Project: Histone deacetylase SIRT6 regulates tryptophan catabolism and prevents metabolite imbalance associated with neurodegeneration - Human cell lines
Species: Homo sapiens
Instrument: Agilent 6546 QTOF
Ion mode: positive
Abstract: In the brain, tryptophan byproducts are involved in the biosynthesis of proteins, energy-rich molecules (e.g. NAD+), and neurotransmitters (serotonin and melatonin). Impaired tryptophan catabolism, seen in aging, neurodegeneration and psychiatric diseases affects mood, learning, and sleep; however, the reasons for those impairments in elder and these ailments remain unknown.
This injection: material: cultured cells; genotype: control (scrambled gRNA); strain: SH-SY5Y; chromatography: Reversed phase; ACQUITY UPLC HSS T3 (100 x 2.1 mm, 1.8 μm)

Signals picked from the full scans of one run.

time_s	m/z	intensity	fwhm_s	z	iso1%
183	146.154	1.3e4	6	-	-
183	443.212	1.3e4	8	-	-
184	164.037	7.0e4	5	-	-
184	276.143	5.3e4	8	1	17
184	186.019	3.9e4	5	-	-
184	208.001	1.8e4	5	-	-
184	122.027	1.8e4	10	-	-
184	334.154	1.4e4	5	-	-
185	606.918	7.9e4	43	-	-
185	297.107	4.1e4	9	1	20
185	101.059	1.5e4	8	-	-
186	232.117	1.1e5	6	1	14
186	90.976	9.8e4	34	-	-
186	138.091	7.1e4	5	1	10
186	259.092	6.0e4	6	-	-
186	281.074	5.5e4	6	-	-
186	127.050	3.4e4	6	-	-
186	373.207	2.2e4	8	-	-
186	167.012	2.1e4	35	-	-
186	578.922	1.8e4	43	-	-
186	265.079	1.7e4	5	-	-
186	110.008	1.5e4	43	-	-
186	254.099	1.5e4	9	-	-
188	216.029	7.7e4	6	-	-
188	194.048	7.6e4	5	-	-
188	311.123	3.7e4	8	1	17
188	238.011	3.4e4	5	-	-
188	158.963	2.5e4	41	-	-
188	135.101	1.8e4	5	-	-
188	59.049	1.6e4	6	-	-
188	143.039	1.4e4	40	-	-
189	281.112	9.7e4	6	1	16
189	178.107	3.8e4	6	-	-
189	303.094	1.9e4	6	-	-
189	140.143	1.2e4	5	-	-
190	164.074	4.5e4	6	-	-
190	231.083	1.7e4	8	-	-
191	328.138	8.0e4	9	1	18
191	144.102	5.7e4	6	-	-
191	215.048	4.0e4	6	-	-
191	255.040	3.2e4	6	-	-
191	145.049	2.2e4	58	-	-
191	350.120	1.7e4	6	-	-
191	84.080	1.5e4	10	-	-
191	348.152	1.3e4	9	3	49
193	192.987	9.7e4	6	-	-
193	507.042	9.0e4	6	1	20
193	287.073	8.6e4	6	-	-
193	347.010	8.0e4	6	1	12
193	287.060	7.0e4	6	1	25
193	325.028	6.7e4	5	-	-
193	227.995	6.2e4	8	1	11
193	435.080	5.8e4	5	-	-
193	171.005	5.6e4	9	-	-
193	529.024	5.4e4	6	1	19
193	303.038	5.4e4	6	1	15
193	338.097	5.2e4	10	1	17
193	319.010	4.7e4	5	-	-
193	289.049	4.2e4	6	-	-
193	152.023	4.1e4	6	-	-
193	419.102	4.0e4	5	-	-
193	106.515	3.6e4	10	-	-
193	551.006	3.5e4	6	-	-
193	380.147	3.4e4	6	-	-
193	368.992	3.2e4	6	-	-
193	421.092	3.1e4	5	-	-
193	714.937	2.9e4	9	1	25
193	485.060	2.7e4	6	-	-
193	457.062	2.6e4	6	-	-
193	156.042	2.6e4	11	-	-
193	684.007	2.3e4	9	1	27
193	868.961	1.8e4	6	-	-
193	150.076	1.8e4	6	-	-
193	727.012	1.7e4	6	-	-
193	116.050	1.7e4	6	-	-
193	360.079	1.6e4	9	-	-
193	608.965	1.6e4	8	-	-
193	127.028	1.6e4	9	-	-
193	144.034	1.5e4	6	-	-
193	441.084	1.5e4	6	-	-
193	346.981	1.5e4	9	-	-
193	708.950	1.4e4	8	-	-
193	705.030	1.4e4	6	-	-
193	490.917	1.3e4	9	-	-
193	479.047	1.3e4	6	-	-
194	375.000	4.2e4	10	1	14
194	705.989	2.4e4	10	1	26
194	196.045	2.1e4	10	-	-
194	410.977	1.8e4	9	-	-
194	208.100	1.7e4	6	-	-
194	197.078	1.6e4	8	-	-
194	276.179	1.6e4	6	-	-
194	304.149	1.6e4	6	1	33
194	110.034	1.6e4	8	-	-
194	890.942	1.4e4	8	1	41
194	483.990	1.3e4	53	-	-
194	288.191	1.3e4	5	-	-
194	357.076	1.3e4	9	-	-
194	413.202	1.2e4	8	-	-
195	367.149	7.9e4	5	-	-
195	508.002	7.6e4	58	-	-
195	432.959	2.4e4	9	-	-
195	212.022	2.0e4	11	-	-
195	203.012	1.8e4	9	-	-
195	159.065	1.7e4	9	-	-
195	389.131	1.6e4	6	-	-
196	198.995	8.4e4	13	1	7
196	234.971	6.6e4	13	-	-
196	368.142	6.2e4	6	1	16
196	279.100	5.0e4	6	-	-
196	217.154	2.8e4	6	-	-
196	236.969	2.3e4	13	-	-
196	346.160	2.0e4	6	-	-
196	274.165	1.6e4	6	-	-
196	235.111	1.5e4	6	-	-
198	256.953	6.4e4	13	-	-
198	425.202	2.4e4	15	1	26
198	258.950	2.1e4	13	-	-
198	314.912	1.6e4	9	-	-
199	267.097	5.5e4	6	-	-
199	289.079	2.8e4	6	-	-
199	279.133	2.4e4	6	-	-
200	138.906	6.8e4	8	-	-
200	140.903	4.5e4	6	-	-
200	161.018	3.8e4	5	-	-
200	117.054	3.2e4	6	-	-
200	90.507	2.6e4	40	-	-
200	61.007	2.4e4	31	-	-
200	194.117	1.9e4	49	-	-
200	625.004	1.7e4	86	1	23
200	216.626	1.6e4	5	-	-
200	82.026	1.3e4	11	-	-
201	90.976	1.0e5	10	-	-
201	240.101	9.3e4	5	-	-
201	81.520	8.2e4	11	-	-
201	606.918	7.9e4	10	1	19
201	394.127	7.4e4	6	1	17
201	89.506	7.4e4	13	-	-
201	73.532	4.8e4	13	-	-
201	158.002	4.4e4	11	-	-
201	301.473	4.1e4	10	-	-
201	262.164	4.0e4	5	-	-
201	172.956	3.1e4	49	-	-
201	61.039	2.7e4	11	-	-
201	196.864	2.5e4	5	-	-
201	158.962	2.2e4	10	-	-
201	198.862	2.0e4	6	-	-
201	416.109	1.9e4	6	-	-
201	573.947	1.9e4	30	-	-
201	321.986	1.8e4	9	-	-
201	256.820	1.8e4	6	-	-
201	148.935	1.7e4	6	-	-
201	60.044	1.6e4	33	-	-
201	628.900	1.5e4	9	-	-
201	254.823	1.5e4	5	-	-
201	208.100	1.3e4	6	-	-
203	421.174	2.2e4	5	-	-
203	338.131	1.9e4	9	-	-
203	174.112	1.3e4	8	-	-
203	101.059	1.3e4	5	-	-
204	219.133	5.6e4	5	-	-
204	367.196	5.3e4	11	1	23
204	153.138	3.2e4	8	-	-
204	316.149	1.3e4	6	-	-
205	243.170	4.5e4	5	-	-
205	449.223	4.2e4	6	-	-
205	433.086	2.1e4	14	-	-
206	282.142	1.0e5	5	-	-
206	673.080	7.4e4	11	1	27
206	289.090	7.4e4	6	-	-
206	146.165	7.3e4	19	-	-
206	195.122	4.4e4	6	-	-
206	375.128	4.3e4	9	1	21
206	471.205	3.2e4	6	-	-
206	913.052	2.8e4	10	1	39
206	105.070	2.7e4	10	-	-
206	189.081	2.7e4	10	-	-
206	166.852	2.6e4	8	-	-
206	166.832	2.3e4	9	-	-
206	166.844	2.3e4	9	-	-
206	93.070	2.3e4	10	-	-
206	454.168	2.1e4	5	-	-
206	166.818	2.1e4	8	-	-
206	707.261	2.0e4	9	1	47
206	258.109	2.0e4	19	-	-
206	121.065	1.9e4	10	-	-
206	144.102	1.9e4	13	-	-
206	250.038	1.8e4	11	-	-
206	298.116	1.7e4	5	-	-
206	368.131	1.7e4	13	-	-
206	515.024	1.7e4	9	-	-
206	166.786	1.7e4	9	-	-
206	266.010	1.6e4	11	-	-
206	760.043	1.6e4	8	-	-
206	166.539	1.6e4	10	-	-
206	671.107	1.6e4	8	2	56
206	167.374	1.6e4	9	-	-
206	79.054	1.4e4	9	-	-
206	573.177	1.4e4	6	2	63
206	759.203	1.3e4	6	-	-
